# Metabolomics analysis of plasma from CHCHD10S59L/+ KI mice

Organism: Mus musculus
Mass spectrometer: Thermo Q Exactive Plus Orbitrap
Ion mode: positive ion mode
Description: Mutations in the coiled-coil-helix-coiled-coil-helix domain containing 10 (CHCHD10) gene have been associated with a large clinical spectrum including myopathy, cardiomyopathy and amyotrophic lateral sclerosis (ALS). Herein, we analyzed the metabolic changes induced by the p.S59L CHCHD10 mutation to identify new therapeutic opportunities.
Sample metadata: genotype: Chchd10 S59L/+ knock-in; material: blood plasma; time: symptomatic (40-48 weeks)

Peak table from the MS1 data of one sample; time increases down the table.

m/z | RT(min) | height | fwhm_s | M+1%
134.118 | 7.78 | 8.7e5 | 4 | 7
828.543 | 7.78 | 1.5e6 | 5 | 47
708.484 | 7.79 | 1.3e6 | 3 | 34
74.097 | 7.79 | 1.1e6 | 34 | -
786.604 | 7.79 | 5.4e5 | 4 | 51
758.573 | 7.81 | 1.1e6 | 2 | 47
704.488 | 7.81 | 1.1e6 | 5 | 38
702.473 | 7.81 | 4.8e5 | 10 | -
374.281 | 7.82 | 1.2e6 | 4 | -
786.604 | 7.85 | 4.3e5 | 1 | 50
718.468 | 7.85 | 1.6e6 | 4 | 42
83.061 | 7.85 | 1.2e6 | 31 | -
240.102 | 7.85 | 8.3e5 | 4 | 18
678.437 | 7.85 | 6.1e5 | 5 | 43
844.538 | 7.85 | 3.6e5 | 10 | -
704.452 | 7.88 | 1.1e6 | 5 | -
172.095 | 7.89 | 3.8e5 | 22 | -
686.442 | 7.90 | 1.1e6 | 4 | 36
705.456 | 7.90 | 4.6e5 | 5 | -
806.557 | 7.92 | 1.3e6 | 4 | 51
145.134 | 7.92 | 6.4e5 | 4 | 10
688.457 | 7.93 | 1.1e6 | 6 | 42
706.468 | 7.93 | 5.4e5 | 4 | 45
112.076 | 7.94 | 5.7e5 | 46 | -
61.041 | 7.96 | 5.3e5 | 23 | -
690.473 | 7.97 | 1.8e6 | 4 | -
716.429 | 7.98 | 9.2e5 | 4 | 39
700.456 | 7.98 | 1.5e6 | 5 | 39
691.476 | 7.98 | 7.1e5 | 4 | -
88.076 | 7.99 | 1.6e6 | 40 | -
194.139 | 8.00 | 1.3e6 | 4 | -
58.066 | 8.01 | 5.3e5 | 1 | -
698.439 | 8.01 | 3.5e5 | 6 | -
86.061 | 8.01 | 1.1e6 | 5 | -
702.471 | 8.01 | 4.6e5 | 4 | -
106.087 | 8.02 | 1.7e6 | 46 | -
72.082 | 8.03 | 8.9e5 | 7 | -
104.080 | 8.03 | 8.9e5 | 1 | -
674.442 | 8.03 | 8.7e5 | 5 | -
61.041 | 8.03 | 5.7e5 | 10 | -
